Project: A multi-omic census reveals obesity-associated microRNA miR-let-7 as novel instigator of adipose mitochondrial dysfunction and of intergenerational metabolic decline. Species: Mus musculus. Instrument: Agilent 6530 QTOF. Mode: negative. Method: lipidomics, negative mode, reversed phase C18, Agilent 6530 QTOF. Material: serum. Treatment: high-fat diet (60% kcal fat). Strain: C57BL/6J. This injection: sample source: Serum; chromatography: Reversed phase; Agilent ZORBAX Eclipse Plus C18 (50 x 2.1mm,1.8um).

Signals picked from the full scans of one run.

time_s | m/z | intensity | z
290 | 101.020 | 2.7e3 | -
290 | 128.033 | 2.6e3 | -
290 | 297.149 | 2.5e3 | -
290 | 401.236 | 2.2e3 | -
290 | 325.309 | 2.1e3 | -
290 | 104.034 | 2.0e3 | -
290 | 869.580 | 1.7e3 | -
290 | 359.005 | 1.7e3 | -
290 | 485.275 | 1.7e3 | -
290 | 200.054 | 1.5e3 | -
290 | 156.027 | 1.4e3 | -
290 | 284.036 | 1.4e3 | -
290 | 393.170 | 1.3e3 | -
290 | 824.550 | 1.3e3 | -
290 | 455.011 | 1.3e3 | -
290 | 145.035 | 1.2e3 | -
291 | 160.060 | 2.8e3 | -
291 | 176.056 | 2.6e3 | -
291 | 712.504 | 2.2e3 | 1
291 | 502.375 | 2.2e3 | -
291 | 202.070 | 1.7e3 | -
291 | 737.518 | 1.7e3 | 1
291 | 521.381 | 1.4e3 | -
291 | 198.072 | 1.4e3 | -
291 | 545.413 | 1.4e3 | -
291 | 435.183 | 1.3e3 | -
291 | 94.986 | 1.3e3 | -
291 | 417.327 | 1.2e3 | -
291 | 741.535 | 1.2e3 | -
291 | 426.364 | 1.2e3 | -
291 | 214.025 | 1.1e3 | -
291 | 821.536 | 3.1e3 | 1
291 | 105.017 | 2.2e3 | -
291 | 431.167 | 1.7e3 | -
291 | 421.211 | 1.7e3 | -
291 | 583.380 | 1.4e3 | -
291 | 794.546 | 1.4e3 | -
291 | 354.203 | 1.3e3 | -
291 | 386.128 | 1.1e3 | -
291 | 321.005 | 1.1e3 | -
292 | 795.534 | 2.8e3 | -
292 | 475.211 | 2.1e3 | -
292 | 101.933 | 1.6e3 | -
292 | 879.539 | 1.2e3 | -
292 | 770.547 | 1.2e3 | -
292 | 979.574 | 1.2e3 | -
292 | 529.455 | 1.1e3 | -
292 | 920.564 | 3.6e3 | 1
292 | 269.086 | 1.9e3 | -
292 | 1051.576 | 1.2e3 | -
292 | 1647.991 | 1.2e3 | -
293 | 672.520 | 1.7e3 | 1
293 | 425.361 | 3.5e3 | -
293 | 760.491 | 3.0e3 | -
293 | 850.560 | 2.4e3 | 1
293 | 311.293 | 1.4e3 | -
294 | 579.403 | 1.4e3 | -
294 | 972.562 | 1.1e3 | -
294 | 121.030 | 1.6e3 | -
294 | 299.144 | 1.2e3 | -
295 | 225.005 | 2.4e3 | -
295 | 740.549 | 1.6e3 | 1
295 | 212.099 | 1.5e3 | -
295 | 763.578 | 1.4e3 | -
295 | 1002.567 | 1.2e3 | -
295 | 735.536 | 1.8e3 | -
295 | 954.566 | 1.7e3 | 1
295 | 186.038 | 1.4e3 | -
296 | 269.246 | 1.8e3 | -
296 | 1086.583 | 1.6e3 | 1
296 | 874.570 | 1.4e3 | -
296 | 718.569 | 1.1e3 | -
296 | 1004.580 | 3.5e3 | 1
296 | 575.431 | 1.9e3 | -
297 | 736.505 | 3.7e3 | 1
297 | 734.533 | 3.4e3 | -
297 | 776.578 | 1.7e3 | -
297 | 998.562 | 1.6e3 | 1
297 | 945.567 | 1.5e3 | -
297 | 767.539 | 1.3e3 | -
297 | 870.586 | 1.1e3 | -
297 | 1080.564 | 1.3e3 | 1
297 | 740.558 | 1.3e3 | -
298 | 780.558 | 2.2e3 | 1
298 | 894.564 | 1.3e3 | -
299 | 994.577 | 1.9e3 | 1
299 | 895.570 | 1.8e3 | -
299 | 202.030 | 1.1e3 | -
299 | 871.571 | 3.6e3 | -
299 | 352.212 | 2.0e3 | -
299 | 793.564 | 1.5e3 | -
300 | 276.991 | 1.4e3 | -
300 | 1029.586 | 2.6e3 | 1
300 | 288.011 | 1.6e3 | -
300 | 918.560 | 1.2e3 | 1
301 | 239.095 | 3.6e3 | -
301 | 1022.566 | 1.7e3 | 1
301 | 1110.585 | 1.7e3 | 1
301 | 195.080 | 1.4e3 | -
301 | 1104.566 | 1.1e3 | 1
301 | 702.542 | 2.1e3 | -
302 | 971.581 | 2.4e3 | -
302 | 269.091 | 2.3e3 | -
302 | 241.215 | 2.0e3 | -
302 | 1052.580 | 1.6e3 | 1
302 | 113.070 | 2.2e3 | -
302 | 154.998 | 2.2e3 | -
302 | 285.180 | 1.7e3 | -
302 | 538.482 | 1.6e3 | 1
302 | 520.911 | 1.5e3 | -
302 | 983.015 | 1.5e3 | -
302 | 792.858 | 1.3e3 | -
303 | 227.200 | 2.2e3 | -
303 | 138.019 | 1.2e3 | -
303 | 159.976 | 1.1e3 | -
303 | 422.131 | 2.2e3 | 1
303 | 577.445 | 2.1e3 | 1
303 | 269.245 | 2.0e3 | -
303 | 401.141 | 1.5e3 | -
303 | 254.219 | 1.2e3 | -
303 | 174.003 | 1.1e3 | -
304 | 852.573 | 3.1e3 | 1
304 | 439.377 | 1.8e3 | -
304 | 269.087 | 1.9e3 | -
304 | 430.157 | 1.1e3 | -
305 | 1062.587 | 2.3e3 | 1
305 | 1056.569 | 1.8e3 | 1
305 | 736.494 | 1.9e3 | -
305 | 203.028 | 1.8e3 | -
305 | 101.020 | 1.2e3 | -
306 | 568.492 | 2.4e3 | 1
306 | 309.176 | 2.1e3 | -
306 | 197.051 | 1.5e3 | -
306 | 219.003 | 1.3e3 | -
306 | 726.935 | 1.2e3 | 2
306 | 695.488 | 1.1e3 | -
306 | 974.565 | 3.7e3 | 1
306 | 718.482 | 2.7e3 | 1
306 | 135.029 | 2.1e3 | -
306 | 186.038 | 1.9e3 | -
306 | 269.244 | 1.4e3 | -
306 | 221.004 | 1.4e3 | -
306 | 210.037 | 1.1e3 | -
307 | 217.122 | 2.0e3 | -
307 | 1656.141 | 1.9e3 | 1
307 | 821.566 | 1.6e3 | -
307 | 897.588 | 1.5e3 | -
307 | 688.490 | 2.2e3 | 1
307 | 694.482 | 1.8e3 | -
307 | 104.034 | 1.3e3 | -
308 | 292.035 | 1.9e3 | -
308 | 671.469 | 1.1e3 | -
309 | 830.573 | 1.8e3 | 1
309 | 788.524 | 1.7e3 | -
309 | 176.055 | 1.5e3 | -
309 | 827.570 | 1.4e3 | -
309 | 861.569 | 1.3e3 | -
309 | 862.577 | 1.2e3 | -
309 | 236.971 | 2.1e3 | -
309 | 309.179 | 1.7e3 | -
309 | 873.582 | 1.3e3 | -
310 | 764.515 | 2.9e3 | -
310 | 311.167 | 1.1e3 | -
310 | 845.563 | 1.3e3 | -
311 | 869.582 | 1.1e3 | -
311 | 778.541 | 2.2e3 | -
311 | 728.558 | 1.7e3 | -
311 | 856.570 | 1.1e3 | 1
312 | 700.570 | 1.9e3 | 1
312 | 892.584 | 1.1e3 | -
312 | 1670.138 | 2.0e3 | 1
313 | 779.543 | 1.4e3 | -
314 | 292.029 | 2.4e3 | -
314 | 421.328 | 2.3e3 | -
314 | 232.975 | 1.2e3 | -
315 | 998.565 | 2.1e3 | -
315 | 750.508 | 1.5e3 | 1
315 | 956.975 | 1.4e3 | -
315 | 221.011 | 1.3e3 | -
316 | 1005.587 | 1.2e3 | -
316 | 197.047 | 1.8e3 | -
316 | 113.071 | 1.6e3 | -
316 | 212.097 | 1.3e3 | -
316 | 999.570 | 1.3e3 | -
317 | 902.596 | 1.9e3 | -
317 | 656.883 | 1.1e3 | -
317 | 1004.581 | 2.3e3 | -
317 | 725.556 | 1.7e3 | 1
317 | 983.015 | 1.1e3 | -
318 | 363.250 | 1.9e3 | -
318 | 269.242 | 1.3e3 | -
318 | 902.607 | 1.3e3 | -
318 | 579.395 | 1.1e3 | -
318 | 221.007 | 1.2e3 | -
319 | 872.596 | 2.5e3 | 1
319 | 769.556 | 2.4e3 | -
319 | 297.084 | 1.3e3 | -
319 | 594.508 | 2.6e3 | 1
319 | 1626.163 | 2.0e3 | 1
319 | 746.567 | 1.5e3 | -
319 | 1001.580 | 1.2e3 | -
320 | 447.344 | 2.3e3 | -
320 | 795.580 | 2.0e3 | -
320 | 203.026 | 1.3e3 | -
320 | 708.498 | 1.3e3 | 1
321 | 896.575 | 2.9e3 | -
321 | 138.020 | 1.1e3 | -
321 | 217.163 | 1.1e3 | -
321 | 852.580 | 1.6e3 | 1
321 | 309.180 | 1.5e3 | -
321 | 195.084 | 1.3e3 | -
321 | 718.534 | 1.3e3 | 1
322 | 1650.166 | 1.8e3 | 1
322 | 972.594 | 3.5e3 | 1
323 | 644.544 | 1.9e3 | 1
323 | 292.033 | 1.7e3 | -
323 | 1674.170 | 1.1e3 | 1
323 | 742.569 | 2.8e3 | 1
323 | 920.569 | 2.1e3 | 1
323 | 668.507 | 1.6e3 | 1
323 | 288.017 | 1.5e3 | -
323 | 1024.579 | 1.4e3 | 1
323 | 1031.601 | 1.2e3 | -
324 | 926.587 | 3.5e3 | -
324 | 732.498 | 3.4e3 | 1
324 | 720.497 | 2.1e3 | 1
324 | 657.544 | 2.3e3 | 1
324 | 897.587 | 1.4e3 | -
325 | 203.030 | 1.4e3 | -
326 | 1030.598 | 2.1e3 | -
327 | 1006.596 | 3.6e3 | 1
327 | 1000.579 | 1.8e3 | 1
327 | 225.004 | 1.6e3 | -
327 | 340.125 | 1.2e3 | -
327 | 221.009 | 1.1e3 | -
327 | 734.511 | 1.5e3 | 1
327 | 288.011 | 1.4e3 | -
327 | 469.026 | 1.2e3 | -
328 | 241.215 | 1.5e3 | -
328 | 475.209 | 1.4e3 | -
328 | 212.098 | 1.6e3 | -
328 | 309.180 | 1.5e3 | -
328 | 113.070 | 1.4e3 | -
329 | 912.593 | 2.5e3 | -
329 | 269.091 | 1.8e3 | -
329 | 269.247 | 1.4e3 | -
329 | 828.562 | 1.2e3 | -
329 | 770.517 | 3.4e3 | 1
329 | 800.579 | 2.7e3 | -
329 | 269.087 | 1.7e3 | -
329 | 353.209 | 1.4e3 | -
330 | 815.625 | 2.6e3 | -
330 | 217.121 | 1.9e3 | -
330 | 365.264 | 1.3e3 | -
330 | 1602.163 | 1.2e3 | 1
331 | 171.133 | 1.7e3 | -
331 | 288.024 | 1.3e3 | -
331 | 801.583 | 1.2e3 | -
331 | 886.566 | 1.3e3 | 1
332 | 1660.169 | 1.2e3 | 1
333 | 976.582 | 3.3e3 | 1
333 | 796.546 | 1.5e3 | -
333 | 871.539 | 3.6e3 | -
333 | 804.580 | 3.2e3 | 1
333 | 936.592 | 1.4e3 | -
333 | 903.602 | 1.3e3 | -
333 | 219.007 | 1.1e3 | -
334 | 765.831 | 1.5e3 | -
334 | 155.001 | 2.4e3 | -
334 | 916.600 | 1.6e3 | -
335 | 802.593 | 3.5e3 | 1
335 | 794.555 | 3.3e3 | 1
335 | 156.027 | 1.2e3 | -
335 | 300.007 | 1.6e3 | -
335 | 916.595 | 1.6e3 | -
335 | 852.590 | 1.2e3 | -
336 | 876.554 | 1.5e3 | -
336 | 185.041 | 1.1e3 | -
337 | 374.991 | 2.0e3 | -
337 | 202.032 | 1.1e3 | -
337 | 857.607 | 1.6e3 | -
337 | 353.206 | 1.3e3 | -
337 | 1065.606 | 1.2e3 | -
338 | 283.029 | 2.2e3 | -
338 | 354.343 | 1.1e3 | -
338 | 908.598 | 2.2e3 | 1
338 | 171.134 | 1.6e3 | -
338 | 644.529 | 1.5e3 | -
338 | 575.429 | 1.2e3 | -
339 | 239.095 | 3.7e3 | 1
339 | 856.601 | 3.4e3 | -
339 | 1064.601 | 2.2e3 | -
339 | 227.200 | 1.9e3 | -
339 | 1058.584 | 1.7e3 | -
339 | 728.544 | 1.5e3 | -
339 | 197.048 | 2.1e3 | -
339 | 241.215 | 1.8e3 | -
339 | 1140.589 | 1.3e3 | 1
340 | 453.392 | 2.1e3 | -
340 | 269.088 | 1.8e3 | -
340 | 253.031 | 1.5e3 | -
340 | 469.028 | 2.9e3 | -
340 | 209.003 | 1.7e3 | -
340 | 150.998 | 1.7e3 | -
340 | 373.012 | 1.7e3 | -
340 | 563.464 | 1.6e3 | 1
340 | 545.012 | 1.5e3 | -
340 | 353.210 | 1.5e3 | -
340 | 195.080 | 1.2e3 | -
340 | 365.030 | 1.2e3 | -
341 | 341.111 | 1.6e3 | -
341 | 729.527 | 1.1e3 | -
341 | 217.160 | 1.1e3 | -
341 | 291.007 | 2.5e3 | -
341 | 422.130 | 1.5e3 | -
341 | 335.032 | 1.4e3 | -
341 | 538.996 | 1.3e3 | -
341 | 321.001 | 1.2e3 | -
342 | 306.026 | 2.6e3 | -
342 | 880.600 | 1.9e3 | 1
342 | 285.180 | 1.7e3 | -
342 | 276.991 | 1.6e3 | -
342 | 874.595 | 1.3e3 | -
342 | 1482.905 | 2.3e3 | 1
342 | 269.245 | 2.0e3 | -
342 | 288.013 | 1.7e3 | -
342 | 61.988 | 1.5e3 | -
342 | 340.123 | 1.5e3 | -
342 | 579.398 | 1.4e3 | -
342 | 388.027 | 1.4e3 | -
343 | 224.024 | 3.2e3 | -
343 | 143.991 | 3.0e3 | -
343 | 992.528 | 2.5e3 | 1
343 | 858.542 | 2.1e3 | 1
343 | 910.519 | 3.6e3 | 1
343 | 780.517 | 3.1e3 | 1
343 | 776.552 | 1.9e3 | -
343 | 656.885 | 1.5e3 | -
343 | 116.971 | 1.5e3 | -
343 | 859.528 | 1.2e3 | -
344 | 876.612 | 3.5e3 | 1
344 | 805.984 | 3.2e3 | 1
344 | 248.960 | 3.0e3 | -
344 | 113.070 | 2.6e3 | -
344 | 520.907 | 2.5e3 | -
344 | 792.859 | 2.2e3 | -
344 | 650.495 | 1.8e3 | 1
344 | 647.451 | 1.5e3 | -
344 | 965.999 | 1.4e3 | -
344 | 1090.617 | 2.1e3 | 1
344 | 798.529 | 2.0e3 | 1
344 | 886.529 | 1.7e3 | 1
344 | 834.538 | 1.3e3 | 1
344 | 1166.601 | 1.2e3 | 1
345 | 1084.599 | 1.7e3 | 1
345 | 934.612 | 1.5e3 | 1
345 | 203.030 | 1.5e3 | -
345 | 572.479 | 1.5e3 | 1
345 | 778.590 | 2.1e3 | -
345 | 782.532 | 1.3e3 | 1
345 | 1532.105 | 1.1e3 | 1
346 | 1002.596 | 3.7e3 | 1
346 | 752.526 | 3.3e3 | 1
346 | 171.131 | 1.7e3 | -
346 | 582.508 | 2.3e3 | 1
346 | 821.571 | 2.3e3 | -
347 | 779.591 | 1.3e3 | -
347 | 806.533 | 2.7e3 | -
347 | 723.807 | 1.4e3 | -
348 | 752.589 | 1.6e3 | -
348 | 195.046 | 1.2e3 | -
348 | 197.047 | 1.6e3 | -
348 | 1534.118 | 1.6e3 | 1
349 | 788.618 | 2.3e3 | 1
349 | 309.176 | 1.7e3 | -
349 | 219.004 | 1.4e3 | -
349 | 860.599 | 1.2e3 | 1
350 | 653.467 | 2.1e3 | 1
350 | 292.034 | 1.8e3 | -
350 | 1634.209 | 1.2e3 | -
351 | 135.028 | 1.6e3 | -
351 | 807.540 | 1.3e3 | -
351 | 644.527 | 1.4e3 | 1
351 | 104.033 | 1.2e3 | -
352 | 812.623 | 2.3e3 | 1
352 | 878.604 | 1.7e3 | -
352 | 946.581 | 1.6e3 | 1
352 | 900.610 | 2.1e3 | -
352 | 176.055 | 1.3e3 | -
352 | 873.607 | 1.2e3 | -
353 | 929.624 | 2.9e3 | -
353 | 752.589 | 2.8e3 | 1
353 | 792.557 | 1.4e3 | -
353 | 879.609 | 1.2e3 | -
354 | 802.603 | 1.1e3 | -
354 | 212.098 | 1.5e3 | -
355 | 236.970 | 1.8e3 | -
356 | 511.349 | 1.8e3 | 1
356 | 761.532 | 2.1e3 | -
356 | 674.514 | 1.6e3 | 1
